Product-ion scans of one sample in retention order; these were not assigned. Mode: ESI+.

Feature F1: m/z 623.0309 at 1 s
m/z (Th): 270.985, 287.943, 351.960, 393.971, 415.964, 455.988, 457.992, 475.988, 477.988, 540.005, 541.010, 558.011, 602.029, 623.031
Intensity: 56, 63, 83, 160, 94, 274, 58, 85, 252, 999, 131, 291, 53, 869

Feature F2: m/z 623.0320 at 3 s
m/z (Th): 331.951, 351.966, 393.975, 413.976, 415.970, 455.982, 475.989, 477.990, 478.992, 540.004, 541.017, 558.019, 602.018, 623.028
Intensity: 157, 108, 123, 156, 150, 183, 206, 379, 88, 917, 131, 160, 80, 999

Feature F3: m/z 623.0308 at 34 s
m/z (Th): 331.953, 351.958, 393.967, 413.979, 415.974, 455.990, 456.988, 457.990, 475.994, 477.988, 540.004, 541.009, 558.019, 623.028
Intensity: 114, 81, 175, 104, 119, 230, 84, 80, 182, 421, 766, 113, 272, 999

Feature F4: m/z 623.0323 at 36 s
m/z (Th): 287.950, 329.960, 331.953, 393.968, 413.980, 415.973, 455.990, 457.983, 475.999, 477.991, 540.010, 541.017, 558.014, 623.034
Intensity: 108, 95, 94, 209, 199, 124, 232, 100, 182, 259, 822, 177, 243, 999

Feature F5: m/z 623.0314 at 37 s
m/z (Th): 329.957, 331.954, 393.970, 413.973, 415.975, 455.991, 457.982, 475.986, 477.989, 478.982, 540.003, 541.000, 558.024, 623.030
Intensity: 85, 85, 140, 253, 136, 172, 124, 220, 403, 90, 982, 85, 313, 999

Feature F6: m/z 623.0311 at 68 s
m/z (Th): 331.953, 333.948, 351.957, 393.940, 393.972, 413.976, 415.974, 455.989, 476.003, 477.989, 540.006, 541.003, 558.014, 623.031
Intensity: 135, 104, 91, 90, 151, 107, 192, 171, 226, 236, 703, 207, 309, 999

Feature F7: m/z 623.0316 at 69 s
m/z (Th): 289.943, 331.951, 351.968, 393.967, 413.973, 415.971, 455.988, 475.992, 477.984, 540.008, 540.997, 558.016, 602.037, 623.038
Intensity: 100, 104, 81, 230, 223, 127, 106, 146, 447, 814, 110, 315, 84, 999

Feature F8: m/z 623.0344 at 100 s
m/z (Th): 247.940, 289.947, 331.960, 351.956, 393.969, 413.973, 415.964, 455.987, 475.997, 477.990, 540.005, 541.006, 558.017, 623.033
Intensity: 91, 112, 123, 79, 112, 160, 82, 208, 164, 232, 711, 71, 175, 999

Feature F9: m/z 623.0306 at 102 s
m/z (Th): 331.952, 333.949, 349.963, 351.954, 455.988, 457.981, 475.988, 477.986, 478.988, 540.005, 541.034, 558.020, 602.011, 623.031
Intensity: 67, 97, 81, 83, 174, 171, 147, 320, 89, 872, 152, 164, 113, 999

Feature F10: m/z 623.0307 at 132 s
m/z (Th): 289.945, 331.954, 351.964, 393.973, 395.973, 413.978, 415.972, 455.998, 475.990, 477.987, 540.008, 541.009, 558.013, 623.029
Intensity: 96, 159, 158, 185, 100, 100, 161, 141, 153, 439, 943, 125, 271, 999

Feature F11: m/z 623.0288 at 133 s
m/z (Th): 254.922, 268.986, 334.137, 393.969, 413.976, 415.971, 455.980, 475.990, 476.986, 477.996, 540.004, 541.007, 558.019, 623.029
Intensity: 73, 77, 58, 74, 130, 174, 110, 245, 81, 319, 999, 204, 427, 827

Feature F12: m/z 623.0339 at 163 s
m/z (Th): 331.955, 353.958, 393.976, 413.980, 415.974, 455.988, 457.984, 475.994, 477.984, 494.008, 540.005, 541.000, 558.014, 623.029
Intensity: 131, 157, 296, 125, 142, 215, 120, 311, 171, 119, 898, 226, 322, 999

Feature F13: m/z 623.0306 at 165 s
m/z (Th): 351.958, 352.936, 353.961, 391.974, 393.969, 413.977, 416.975, 456.003, 475.993, 477.991, 478.983, 540.008, 558.018, 623.028
Intensity: 124, 81, 93, 96, 164, 119, 91, 106, 170, 295, 87, 704, 458, 999

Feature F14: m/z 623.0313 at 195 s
m/z (Th): 245.943, 289.946, 306.983, 393.968, 413.976, 475.990, 477.987, 478.998, 494.001, 540.006, 541.008, 558.014, 559.023, 623.030
Intensity: 108, 124, 96, 147, 201, 237, 687, 149, 110, 923, 172, 579, 162, 999

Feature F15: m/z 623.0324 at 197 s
m/z (Th): 287.947, 289.944, 310.995, 331.952, 393.968, 413.982, 415.978, 455.983, 475.996, 477.981, 490.755, 540.007, 558.016, 623.030
Intensity: 96, 165, 94, 76, 135, 175, 123, 219, 143, 251, 84, 999, 453, 763

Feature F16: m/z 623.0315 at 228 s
m/z (Th): 290.931, 311.943, 331.950, 393.977, 413.975, 415.973, 455.992, 457.983, 477.988, 509.767, 540.003, 541.005, 558.025, 623.035
Intensity: 129, 127, 170, 235, 227, 200, 200, 158, 466, 129, 999, 168, 488, 992

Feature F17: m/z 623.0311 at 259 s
m/z (Th): 290.923, 351.965, 353.959, 393.968, 395.970, 413.971, 415.972, 455.984, 475.993, 477.987, 540.008, 541.013, 558.019, 623.032
Intensity: 99, 102, 118, 290, 153, 110, 157, 185, 167, 310, 991, 126, 176, 999

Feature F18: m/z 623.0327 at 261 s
m/z (Th): 247.927, 290.931, 331.947, 351.956, 353.960, 373.964, 393.969, 413.976, 457.979, 477.990, 478.978, 540.005, 558.013, 623.035
Intensity: 96, 133, 102, 83, 119, 110, 172, 198, 109, 422, 92, 999, 149, 808

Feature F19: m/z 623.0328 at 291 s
m/z (Th): 327.955, 331.951, 333.947, 393.965, 415.966, 455.990, 475.998, 478.001, 497.023, 518.815, 540.008, 541.016, 558.012, 623.032
Intensity: 126, 185, 155, 169, 270, 185, 297, 121, 123, 109, 983, 144, 130, 999

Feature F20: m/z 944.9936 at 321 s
m/z (Th): 219.126, 267.112, 442.265, 477.787, 491.223, 542.789, 573.191, 662.830, 719.693, 735.182, 811.471, 823.799, 838.779, 945.000
Intensity: 178, 150, 158, 148, 170, 166, 224, 206, 261, 202, 174, 192, 176, 999

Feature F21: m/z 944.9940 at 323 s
m/z (Th): 136.076, 155.103, 216.920, 331.120, 362.093, 514.400, 538.299, 655.412, 821.833, 822.593, 825.717, 854.086, 878.743, 944.993
Intensity: 335, 166, 149, 184, 180, 155, 170, 200, 153, 151, 206, 184, 163, 999

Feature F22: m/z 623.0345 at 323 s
m/z (Th): 244.928, 244.954, 309.943, 393.972, 399.422, 426.852, 455.987, 475.982, 477.994, 506.682, 539.999, 558.007, 602.964, 623.034
Intensity: 145, 153, 124, 326, 133, 129, 129, 295, 136, 132, 842, 380, 128, 999

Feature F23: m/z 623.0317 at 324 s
m/z (Th): 212.179, 291.937, 329.959, 394.112, 413.975, 415.981, 455.156, 475.986, 477.984, 540.005, 541.019, 558.017, 602.015, 623.027
Intensity: 136, 129, 239, 146, 146, 131, 156, 132, 237, 999, 159, 414, 159, 756

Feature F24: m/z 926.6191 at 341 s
m/z (Th): 241.062, 297.132, 440.326, 444.408, 544.622, 745.857, 758.775, 842.021, 922.014, 923.015, 923.103, 924.012, 924.111, 925.010
Intensity: 46, 40, 40, 43, 80, 41, 42, 39, 863, 999, 38, 322, 47, 54

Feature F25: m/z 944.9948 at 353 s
m/z (Th): 185.126, 189.130, 283.144, 300.153, 353.179, 455.239, 570.727, 668.851, 676.060, 768.700, 840.140, 874.480, 877.682, 944.996
Intensity: 558, 594, 507, 431, 533, 431, 533, 446, 644, 482, 487, 512, 517, 999

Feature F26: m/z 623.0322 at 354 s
m/z (Th): 184.070, 269.936, 382.824, 393.974, 413.982, 416.883, 455.984, 469.779, 477.980, 478.986, 540.012, 558.016, 612.402, 623.028
Intensity: 130, 163, 123, 130, 301, 113, 124, 135, 131, 172, 790, 224, 109, 999

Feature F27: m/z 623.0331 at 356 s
m/z (Th): 266.927, 288.932, 332.929, 409.147, 415.973, 416.756, 430.807, 439.073, 455.982, 477.991, 516.736, 540.004, 540.995, 623.032
Intensity: 169, 169, 288, 199, 268, 195, 179, 215, 167, 630, 171, 968, 235, 999

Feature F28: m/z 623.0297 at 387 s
m/z (Th): 282.980, 311.006, 351.957, 393.976, 413.975, 415.972, 423.735, 475.990, 477.978, 478.982, 540.002, 541.016, 558.019, 623.033
Intensity: 164, 190, 190, 312, 175, 206, 217, 273, 227, 178, 999, 190, 199, 999

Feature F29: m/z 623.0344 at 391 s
m/z (Th): 97.065, 207.962, 243.946, 406.173, 413.981, 416.956, 439.343, 475.991, 477.999, 483.838, 540.002, 558.015, 559.006, 623.028
Intensity: 150, 138, 125, 174, 129, 140, 136, 199, 202, 129, 753, 213, 136, 999

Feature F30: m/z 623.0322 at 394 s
m/z (Th): 201.040, 204.970, 329.116, 368.174, 413.996, 414.109, 439.339, 455.983, 457.984, 475.988, 539.997, 541.009, 558.016, 623.027
Intensity: 142, 152, 238, 146, 165, 182, 157, 246, 180, 286, 999, 226, 231, 995

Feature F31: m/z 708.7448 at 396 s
m/z (Th): 184.073, 197.076, 307.055, 481.139, 523.391, 555.908, 564.533, 583.626, 620.484, 622.883, 691.073, 705.584, 706.539, 706.592
Intensity: 999, 60, 54, 55, 169, 52, 60, 56, 60, 92, 53, 156, 178, 148

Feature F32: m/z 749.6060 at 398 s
m/z (Th): 184.074, 185.076, 229.197, 361.277, 362.275, 392.293, 493.403, 605.552, 606.550, 607.552, 648.270, 746.608, 747.561, 747.608
Intensity: 999, 112, 64, 166, 78, 95, 70, 83, 90, 62, 73, 255, 177, 202

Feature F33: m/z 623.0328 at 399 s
m/z (Th): 161.017, 188.953, 206.972, 253.104, 254.110, 265.043, 455.988, 458.004, 467.102, 475.991, 477.993, 540.003, 548.120, 623.038
Intensity: 174, 218, 171, 195, 171, 188, 226, 191, 163, 259, 527, 670, 173, 999

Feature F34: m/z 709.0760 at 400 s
m/z (Th): 172.979, 175.094, 184.074, 185.071, 214.091, 388.112, 444.897, 582.768, 615.616, 677.858, 705.581, 706.541, 707.546, 709.072
Intensity: 81, 90, 999, 88, 80, 82, 76, 92, 118, 107, 126, 189, 136, 83

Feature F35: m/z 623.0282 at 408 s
m/z (Th): 125.989, 164.030, 268.982, 307.283, 350.820, 389.317, 393.724, 413.974, 435.848, 440.241, 534.031, 540.005, 541.002, 623.032
Intensity: 144, 160, 151, 157, 151, 193, 208, 180, 162, 172, 160, 999, 169, 853

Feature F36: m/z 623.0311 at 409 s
m/z (Th): 229.105, 269.944, 274.932, 393.980, 415.968, 426.819, 433.987, 455.977, 477.984, 478.972, 540.006, 558.030, 572.289, 623.036
Intensity: 199, 246, 311, 377, 234, 202, 221, 204, 841, 197, 999, 294, 244, 915

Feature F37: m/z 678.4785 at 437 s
m/z (Th): 116.069, 133.086, 147.080, 175.100, 184.072, 185.074, 247.202, 248.209, 264.269, 291.228, 495.402, 535.305, 678.488
Intensity: 32, 211, 39, 43, 999, 116, 76, 40, 31, 64, 43, 53, 39

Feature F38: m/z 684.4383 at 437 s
m/z (Th): 85.029, 135.093, 184.076, 209.102, 479.569, 496.399, 521.252, 534.315, 538.166, 540.394, 558.923, 607.724, 634.346, 684.432
Intensity: 103, 89, 109, 82, 102, 98, 83, 87, 90, 93, 87, 103, 89, 999

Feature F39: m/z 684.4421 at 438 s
m/z (Th): 113.060, 186.079, 251.266, 311.085, 351.668, 375.257, 385.219, 399.222, 451.283, 459.323, 520.994, 563.438, 568.280, 684.439
Intensity: 161, 116, 91, 152, 116, 94, 104, 111, 94, 92, 103, 94, 91, 999

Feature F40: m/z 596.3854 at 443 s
m/z (Th): 104.109, 125.010, 155.014, 199.047, 212.931, 232.994, 239.012, 247.940, 300.847, 331.657, 392.756, 486.879, 553.157, 596.386
Intensity: 300, 116, 157, 146, 128, 154, 129, 116, 152, 123, 128, 121, 122, 999

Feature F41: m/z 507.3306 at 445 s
m/z (Th): 121.064, 132.987, 250.152, 275.949, 294.142, 337.199, 338.325, 347.970, 351.241, 371.266, 372.852, 479.326, 505.331, 507.325
Intensity: 67, 63, 59, 61, 70, 57, 64, 61, 64, 62, 71, 64, 56, 999

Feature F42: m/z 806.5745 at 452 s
m/z (Th): 180.036, 183.938, 184.074, 302.214, 391.997, 396.123, 490.361, 497.509, 523.255, 529.168, 551.250, 623.490, 661.778, 749.505
Intensity: 86, 82, 999, 77, 72, 88, 69, 91, 69, 77, 73, 123, 86, 110

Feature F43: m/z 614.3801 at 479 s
m/z (Th): 126.056, 138.054, 168.064, 186.074, 204.087, 264.269, 265.266, 366.137, 490.494, 502.498, 504.512, 520.511, 521.512, 577.509
Intensity: 124, 546, 509, 257, 442, 999, 398, 206, 133, 202, 120, 477, 416, 124

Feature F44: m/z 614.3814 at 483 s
m/z (Th): 126.053, 138.056, 168.065, 186.079, 204.085, 264.270, 265.266, 282.276, 366.137, 490.493, 502.495, 503.502, 520.507, 521.508
Intensity: 107, 918, 624, 307, 666, 999, 202, 226, 565, 169, 419, 114, 613, 312

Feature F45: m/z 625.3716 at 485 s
m/z (Th): 138.055, 186.079, 221.083, 252.270, 264.265, 265.288, 306.251, 342.293, 366.140, 389.119, 439.391, 616.877, 622.026, 623.028
Intensity: 79, 84, 69, 78, 310, 82, 80, 71, 169, 63, 87, 86, 999, 274

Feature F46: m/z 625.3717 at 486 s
m/z (Th): 96.073, 127.040, 186.070, 264.267, 265.280, 282.280, 286.077, 440.341, 521.503, 577.779, 616.887, 622.025, 623.029, 625.363
Intensity: 85, 88, 77, 293, 186, 153, 77, 102, 88, 63, 113, 999, 342, 116

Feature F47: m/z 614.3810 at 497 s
m/z (Th): 126.054, 138.055, 144.068, 168.065, 186.076, 204.087, 264.268, 265.270, 282.276, 366.139, 502.498, 503.500, 520.507, 521.512
Intensity: 82, 860, 96, 602, 241, 390, 999, 207, 95, 150, 202, 80, 474, 178

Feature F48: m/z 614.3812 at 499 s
m/z (Th): 138.055, 139.058, 168.065, 186.075, 204.086, 264.269, 265.272, 282.278, 366.140, 502.495, 503.504, 504.509, 520.507, 521.508
Intensity: 999, 101, 542, 259, 570, 962, 160, 106, 279, 201, 114, 92, 656, 243

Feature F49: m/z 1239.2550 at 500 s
m/z (Th): 366.138, 367.141, 368.147, 528.196, 686.449, 690.245, 768.600, 816.530, 820.513, 862.620, 878.264, 1023.353, 1227.749, 1228.734
Intensity: 999, 117, 74, 104, 78, 113, 96, 73, 86, 76, 93, 74, 125, 102

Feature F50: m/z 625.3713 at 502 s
m/z (Th): 138.054, 256.264, 264.267, 265.275, 282.274, 388.105, 415.251, 504.511, 520.515, 616.357, 616.868, 622.026, 623.034, 625.365
Intensity: 86, 68, 999, 118, 78, 79, 86, 109, 70, 130, 173, 602, 316, 105

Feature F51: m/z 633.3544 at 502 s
m/z (Th): 104.112, 138.056, 168.064, 186.074, 243.231, 264.267, 365.102, 366.136, 404.107, 422.100, 441.398, 445.231, 542.289, 633.346
Intensity: 120, 139, 232, 103, 92, 334, 99, 109, 91, 123, 100, 95, 127, 999

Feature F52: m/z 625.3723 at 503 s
m/z (Th): 138.056, 252.272, 264.270, 265.270, 282.278, 366.141, 388.106, 497.244, 520.504, 523.512, 616.372, 616.870, 622.029, 623.033
Intensity: 114, 107, 642, 160, 140, 161, 96, 80, 110, 74, 315, 136, 999, 321

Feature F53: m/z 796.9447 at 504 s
m/z (Th): 138.060, 168.065, 184.072, 204.086, 264.266, 366.137, 367.141, 520.505, 521.505, 655.573, 656.566, 731.271, 793.585, 794.600
Intensity: 73, 120, 999, 206, 70, 502, 97, 104, 80, 49, 51, 62, 83, 384

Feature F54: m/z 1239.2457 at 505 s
m/z (Th): 366.137, 366.305, 367.136, 528.194, 540.525, 690.264, 742.554, 1058.278, 1183.893, 1227.729, 1227.771, 1228.773, 1229.751, 1231.412
Intensity: 999, 74, 176, 115, 118, 91, 110, 86, 91, 201, 147, 163, 75, 91

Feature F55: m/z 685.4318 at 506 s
m/z (Th): 86.097, 133.096, 138.052, 139.057, 177.110, 184.072, 202.258, 204.083, 264.269, 267.117, 282.278, 520.513, 683.547, 685.430
Intensity: 42, 52, 35, 36, 45, 999, 42, 46, 59, 40, 49, 50, 52, 414

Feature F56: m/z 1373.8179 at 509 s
m/z (Th): 366.142, 368.143, 512.194, 513.195, 528.208, 539.549, 674.242, 682.571, 683.570, 728.518, 766.569, 780.545, 845.644, 1355.796
Intensity: 599, 64, 999, 221, 78, 66, 75, 79, 101, 128, 70, 101, 69, 94

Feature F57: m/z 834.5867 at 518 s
m/z (Th): 83.087, 104.112, 149.096, 184.075, 187.149, 312.088, 361.274, 438.212, 478.331, 612.838, 649.495, 668.817, 767.043, 834.593
Intensity: 73, 71, 68, 999, 69, 75, 76, 80, 107, 80, 131, 80, 73, 137

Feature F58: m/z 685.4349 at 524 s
m/z (Th): 124.999, 184.073, 685.436
Intensity: 40, 999, 287

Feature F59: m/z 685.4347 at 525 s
m/z (Th): 124.998, 184.073, 685.433
Intensity: 48, 999, 326

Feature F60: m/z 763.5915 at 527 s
m/z (Th): 184.073, 185.075, 759.571, 760.581, 761.586
Intensity: 999, 111, 66, 410, 287

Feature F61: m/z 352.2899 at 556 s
m/z (Th): 79.055, 86.103, 107.091, 116.107, 125.002, 184.073, 185.075, 186.073, 256.266, 257.279, 264.268, 264.315, 265.270
Intensity: 33, 48, 34, 32, 131, 999, 160, 37, 49, 42, 954, 68, 191

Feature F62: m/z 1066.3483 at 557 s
m/z (Th): 184.072, 584.565, 703.570, 704.573, 704.611, 705.588, 706.603, 725.560, 726.568, 760.615, 768.573, 780.541, 792.605, 808.592
Intensity: 362, 104, 999, 179, 190, 112, 83, 521, 154, 138, 93, 88, 116, 84

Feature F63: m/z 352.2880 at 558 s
m/z (Th): 86.097, 109.100, 124.999, 184.073, 185.073, 264.268, 265.273
Intensity: 57, 32, 134, 999, 84, 588, 130

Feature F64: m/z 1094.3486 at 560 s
m/z (Th): 184.073, 592.566, 619.513, 703.576, 704.584, 725.554, 726.566, 727.580, 728.553, 756.549, 757.569, 781.558, 820.584, 1092.681
Intensity: 135, 55, 82, 596, 416, 999, 290, 111, 61, 177, 110, 98, 54, 71

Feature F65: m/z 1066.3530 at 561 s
m/z (Th): 184.073, 467.199, 540.542, 584.569, 585.583, 703.576, 704.591, 705.580, 709.559, 725.560, 726.516, 726.568, 727.573, 794.602
Intensity: 393, 48, 48, 86, 43, 999, 451, 296, 40, 586, 40, 393, 60, 48

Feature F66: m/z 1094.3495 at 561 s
m/z (Th): 184.069, 527.298, 703.575, 703.642, 704.575, 705.567, 725.555, 725.797, 726.562, 756.552, 757.565, 781.598, 804.587, 834.583
Intensity: 147, 85, 630, 74, 347, 70, 999, 77, 376, 196, 116, 85, 72, 71

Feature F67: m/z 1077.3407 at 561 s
m/z (Th): 184.065, 587.218, 667.498, 703.573, 704.581, 718.610, 720.590, 725.559, 726.557, 726.639, 727.580, 742.598, 756.550, 757.528
Intensity: 55, 57, 55, 750, 166, 65, 127, 999, 344, 76, 100, 63, 92, 56

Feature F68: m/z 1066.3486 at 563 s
m/z (Th): 184.075, 584.562, 703.574, 704.579, 705.591, 705.870, 722.486, 725.556, 726.558, 727.569, 728.552, 756.547, 780.547, 790.611
Intensity: 250, 114, 999, 474, 104, 48, 46, 436, 207, 128, 49, 57, 44, 42

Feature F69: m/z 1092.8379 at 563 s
m/z (Th): 184.071, 703.570, 704.569, 704.626, 705.604, 725.556, 725.617, 726.563, 728.570, 734.569, 756.545, 757.534, 1089.823, 1090.301
Intensity: 324, 665, 366, 201, 120, 999, 172, 359, 156, 116, 109, 136, 95, 92

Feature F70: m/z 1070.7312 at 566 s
m/z (Th): 184.073, 184.117, 185.074, 584.560, 585.564, 666.477, 667.486, 703.572, 704.575, 704.633, 705.592, 725.559, 726.560, 727.565
Intensity: 999, 63, 173, 203, 281, 81, 103, 323, 200, 77, 82, 319, 238, 142

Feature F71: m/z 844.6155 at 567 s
m/z (Th): 159.122, 184.074, 185.080, 186.071, 640.557, 649.474, 661.553, 726.549, 781.495, 785.552, 786.585, 798.529, 842.567, 844.612
Intensity: 85, 999, 135, 93, 79, 83, 72, 81, 90, 217, 75, 93, 88, 284

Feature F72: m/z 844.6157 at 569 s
m/z (Th): 104.109, 146.984, 162.064, 184.073, 228.156, 361.295, 373.232, 505.221, 577.264, 785.548, 787.551, 788.563, 842.623, 844.619
Intensity: 78, 70, 62, 999, 81, 59, 51, 55, 55, 294, 143, 56, 74, 348

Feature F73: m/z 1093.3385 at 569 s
m/z (Th): 184.071, 703.573, 704.570, 704.626, 705.584, 725.558, 725.643, 726.553, 727.557, 734.565, 756.560, 760.589, 780.554, 788.531
Intensity: 195, 572, 344, 86, 139, 999, 104, 726, 178, 108, 102, 97, 90, 75

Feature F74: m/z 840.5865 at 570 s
m/z (Th): 184.073, 184.120, 185.075, 372.114, 392.446, 760.057, 781.508, 782.512, 784.628, 785.546, 786.564, 820.606, 822.618, 838.632
Intensity: 999, 42, 128, 43, 64, 43, 87, 51, 39, 116, 43, 41, 45, 87

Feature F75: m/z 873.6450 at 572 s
m/z (Th): 155.186, 181.160, 184.072, 184.108, 409.371, 517.160, 725.557, 726.567, 811.566, 813.583, 814.583, 814.621, 870.648, 871.627
Intensity: 91, 78, 999, 97, 78, 89, 89, 119, 115, 79, 97, 74, 137, 74

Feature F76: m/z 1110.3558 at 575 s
m/z (Th): 184.070, 666.482, 697.460, 703.579, 704.578, 707.509, 725.556, 726.564, 734.585, 756.549, 769.484, 769.702, 781.563, 1106.816
Intensity: 999, 224, 77, 368, 128, 63, 723, 148, 153, 229, 68, 63, 91, 72

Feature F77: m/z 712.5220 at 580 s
m/z (Th): 121.100, 146.980, 184.073, 193.199, 219.210, 542.489, 575.502, 575.552, 576.505, 577.522, 653.456, 654.447, 666.480, 668.481
Intensity: 42, 144, 999, 50, 42, 52, 246, 65, 54, 48, 70, 44, 115, 60

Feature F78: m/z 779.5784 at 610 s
m/z (Th): 146.982, 184.074, 185.075, 361.274, 362.277, 385.276, 387.289, 388.295, 577.517, 599.501, 637.556, 639.582, 723.488, 776.544
Intensity: 121, 999, 86, 131, 47, 56, 166, 43, 57, 98, 49, 54, 115, 66

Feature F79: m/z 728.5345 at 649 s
m/z (Th): 146.982, 184.073, 337.273, 338.276, 339.289, 390.278, 523.470, 542.492, 545.454, 546.456, 585.518, 586.521, 669.444, 728.526
Intensity: 556, 999, 571, 198, 540, 121, 213, 126, 300, 135, 193, 109, 292, 246

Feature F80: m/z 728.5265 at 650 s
m/z (Th): 146.983, 184.073, 337.274, 339.288, 390.276, 392.292, 523.469, 524.477, 543.492, 545.451, 585.527, 669.447, 682.487, 728.519
Intensity: 487, 999, 461, 281, 113, 102, 162, 120, 100, 310, 194, 284, 144, 201

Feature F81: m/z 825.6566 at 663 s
m/z (Th): 184.075, 361.288, 682.544, 697.484, 754.529, 756.552, 756.616, 765.467, 766.558, 821.627, 822.555, 822.631, 823.516, 823.632
Intensity: 999, 50, 52, 46, 36, 76, 43, 40, 42, 59, 49, 97, 45, 80

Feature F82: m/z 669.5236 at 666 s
m/z (Th): 213.006, 311.289, 312.301, 339.228, 340.228, 415.227, 416.245, 507.408, 508.419, 653.483, 653.532, 667.561, 667.640, 669.522
Intensity: 113, 362, 174, 916, 173, 109, 111, 441, 321, 113, 118, 119, 119, 999

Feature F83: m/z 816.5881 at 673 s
m/z (Th): 146.982, 184.074, 185.074, 613.560, 635.534, 757.521, 758.520, 759.529, 760.528, 761.543, 812.596, 813.613, 814.631, 816.585
Intensity: 149, 999, 86, 36, 48, 105, 45, 94, 40, 35, 44, 42, 87, 50

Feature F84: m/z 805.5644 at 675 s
m/z (Th): 86.099, 97.099, 146.979, 184.074, 203.180, 603.549, 622.484, 625.521, 745.478, 745.520, 747.471, 749.511, 751.528, 805.560
Intensity: 48, 54, 147, 999, 57, 77, 64, 184, 107, 55, 93, 301, 66, 63

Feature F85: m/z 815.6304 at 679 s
m/z (Th): 184.073, 185.081, 573.491, 607.558, 613.550, 628.530, 752.519, 757.505, 759.247, 760.545, 811.605, 812.601, 813.540, 815.642
Intensity: 999, 140, 52, 43, 56, 41, 62, 108, 37, 48, 91, 82, 42, 39

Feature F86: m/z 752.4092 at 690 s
m/z (Th): 146.982, 184.075, 361.273, 550.491, 551.507, 571.468, 573.488, 695.460, 697.479, 709.382, 710.383, 711.380, 712.382, 713.386
Intensity: 263, 214, 45, 36, 50, 78, 141, 36, 158, 999, 514, 668, 183, 54

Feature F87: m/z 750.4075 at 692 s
m/z (Th): 184.073, 185.077, 709.380, 710.383, 711.379, 712.386
Intensity: 672, 68, 999, 445, 497, 168

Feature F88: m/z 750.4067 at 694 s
m/z (Th): 184.074, 185.076, 709.379, 710.383, 711.380, 712.380, 713.387
Intensity: 346, 45, 999, 412, 531, 170, 31

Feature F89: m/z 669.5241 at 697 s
m/z (Th): 194.992, 213.012, 309.277, 311.297, 339.232, 340.228, 391.240, 507.412, 508.422, 509.438, 583.496, 666.634, 667.515, 669.519
Intensity: 60, 109, 90, 246, 230, 76, 62, 246, 144, 112, 58, 105, 120, 999

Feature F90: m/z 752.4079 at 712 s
m/z (Th): 146.983, 164.012, 184.073, 361.279, 441.239, 549.485, 551.504, 571.471, 573.489, 697.478, 709.379, 710.378, 711.384, 712.382
Intensity: 918, 131, 385, 136, 127, 131, 283, 333, 299, 277, 999, 637, 604, 351

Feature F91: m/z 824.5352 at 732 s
m/z (Th): 146.981, 155.107, 184.073, 186.076, 642.435, 697.475, 698.478, 754.551, 756.549, 757.547, 766.479, 821.619, 822.571, 824.541
Intensity: 241, 77, 999, 86, 72, 91, 94, 80, 545, 242, 82, 174, 88, 87

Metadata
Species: Homo sapiens
Instrument: maXis
Sample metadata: a blank or control run
Sample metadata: material: sputum; clinical group: cystic fibrosis; extract: ethyl acetate and methanol; method: Bruker maXis Impact II, C18 reversed-phase LC-MS/MS
Project: Longitudinal CF Sputum Samples
Tags: Cystic Fibrosis
